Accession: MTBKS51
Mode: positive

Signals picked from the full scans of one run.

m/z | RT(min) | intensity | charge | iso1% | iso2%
502.437 | 15.43 | 5.8e1 | - | - | -
616.590 | 15.43 | 5.4e1 | - | - | -
621.614 | 15.43 | 4.5e1 | - | - | -
642.513 | 15.43 | 4.1e1 | - | - | -
699.594 | 15.43 | 3.7e1 | - | - | -
174.965 | 15.43 | 3.4e1 | - | - | -
617.469 | 15.43 | 3.2e1 | - | - | -
614.493 | 15.44 | 1.2e2 | 1 | 56 | -
516.454 | 15.44 | 6.8e1 | - | - | -
479.434 | 15.44 | 6.4e1 | - | - | -
541.437 | 15.44 | 6.2e1 | - | - | -
553.552 | 15.44 | 5.8e1 | - | - | -
413.336 | 15.44 | 4.5e1 | - | - | -
635.630 | 15.44 | 3.7e1 | - | - | -
351.276 | 15.44 | 3.4e1 | - | - | -
412.378 | 15.44 | 3.3e1 | - | - | -
556.466 | 15.45 | 1.1e2 | - | - | -
518.466 | 15.45 | 1.0e2 | - | - | -
476.414 | 15.45 | 6.6e1 | - | - | -
513.422 | 15.45 | 6.0e1 | - | - | -
660.644 | 15.45 | 5.1e1 | - | - | -
678.668 | 15.45 | 4.1e1 | - | - | -
631.614 | 15.45 | 3.3e1 | - | - | -
503.418 | 15.46 | 7.8e1 | - | - | -
477.418 | 15.46 | 6.2e1 | - | - | -
380.334 | 15.46 | 6.0e1 | - | - | -
601.539 | 15.46 | 5.4e1 | - | - | -
608.615 | 15.47 | 8.4e1 | - | - | -
441.352 | 15.47 | 7.9e1 | - | - | -
539.538 | 15.47 | 5.6e1 | - | - | -
494.808 | 15.47 | 4.6e1 | - | - | -
302.900 | 15.47 | 3.8e1 | - | - | -
466.429 | 15.47 | 1.1e2 | - | - | -
494.816 | 15.47 | 6.9e1 | - | - | -
408.363 | 15.47 | 6.6e1 | - | - | -
514.439 | 15.47 | 6.2e1 | - | - | -
436.382 | 15.47 | 6.0e1 | - | - | -
453.416 | 15.47 | 5.8e1 | - | - | -
448.390 | 15.47 | 5.5e1 | - | - | -
443.334 | 15.47 | 5.4e1 | - | - | -
605.571 | 15.47 | 5.4e1 | - | - | -
158.973 | 15.47 | 4.2e1 | - | - | -
541.550 | 15.47 | 3.9e1 | - | - | -
183.971 | 15.47 | 3.3e1 | - | - | -
533.372 | 15.47 | 3.2e1 | - | - | -
466.422 | 15.48 | 1.1e2 | - | - | -
529.437 | 15.48 | 9.2e1 | - | - | -
478.434 | 15.48 | 8.3e1 | - | - | -
567.563 | 15.48 | 6.6e1 | - | - | -
575.530 | 15.48 | 6.4e1 | - | - | -
505.452 | 15.48 | 5.9e1 | - | - | -
450.398 | 15.48 | 5.8e1 | - | - | -
579.570 | 15.48 | 5.4e1 | - | - | -
467.428 | 15.49 | 6.1e1 | - | - | -
660.507 | 15.49 | 4.8e1 | - | - | -
664.678 | 15.49 | 4.5e1 | - | - | -
291.257 | 15.49 | 4.5e1 | - | - | -
617.579 | 15.49 | 4.4e1 | - | - | -
690.691 | 15.49 | 3.8e1 | - | - | -
354.290 | 15.49 | 3.3e1 | - | - | -
532.480 | 15.50 | 1.2e2 | - | - | -
658.518 | 15.50 | 1.1e2 | - | - | -
452.404 | 15.50 | 9.0e1 | - | - | -
561.521 | 15.50 | 6.3e1 | - | - | -
616.463 | 15.50 | 4.9e1 | - | - | -
377.318 | 15.50 | 4.9e1 | - | - | -
834.627 | 15.50 | 3.2e1 | - | - | -
592.577 | 15.51 | 9.5e1 | - | - | -
271.275 | 15.51 | 9.0e1 | - | - | -
438.393 | 15.51 | 8.4e1 | - | - | -
423.360 | 15.51 | 8.2e1 | - | - | -
540.547 | 15.51 | 8.0e1 | - | - | -
622.630 | 15.51 | 7.4e1 | - | - | -
603.564 | 15.51 | 4.7e1 | - | - | -
597.496 | 15.51 | 4.5e1 | - | - | -
499.394 | 15.51 | 4.0e1 | - | - | -
455.347 | 15.51 | 3.6e1 | - | - | -
103.957 | 15.51 | 3.3e1 | - | - | -
594.600 | 15.52 | 9.1e1 | - | - | -
519.470 | 15.52 | 7.8e1 | - | - | -
600.553 | 15.52 | 6.7e1 | - | - | -
525.527 | 15.52 | 6.5e1 | - | - | -
145.958 | 15.52 | 5.6e1 | - | - | -
447.371 | 15.52 | 5.4e1 | - | - | -
790.589 | 15.52 | 4.5e1 | - | - | -
457.342 | 15.52 | 4.4e1 | - | - | -
158.967 | 15.52 | 3.5e1 | - | - | -
657.532 | 15.52 | 3.5e1 | - | - | -
336.293 | 15.52 | 3.4e1 | - | - | -
523.506 | 15.53 | 1.1e2 | - | - | -
533.485 | 15.53 | 8.8e1 | - | - | -
563.532 | 15.53 | 8.8e1 | - | - | -
511.504 | 15.53 | 8.0e1 | - | - | -
380.327 | 15.53 | 6.8e1 | - | - | -
435.361 | 15.53 | 6.4e1 | - | - | -
672.529 | 15.53 | 6.2e1 | - | - | -
591.571 | 15.53 | 6.1e1 | - | - | -
599.505 | 15.53 | 5.7e1 | - | - | -
429.317 | 15.53 | 4.8e1 | - | - | -
469.454 | 15.53 | 4.5e1 | - | - | -
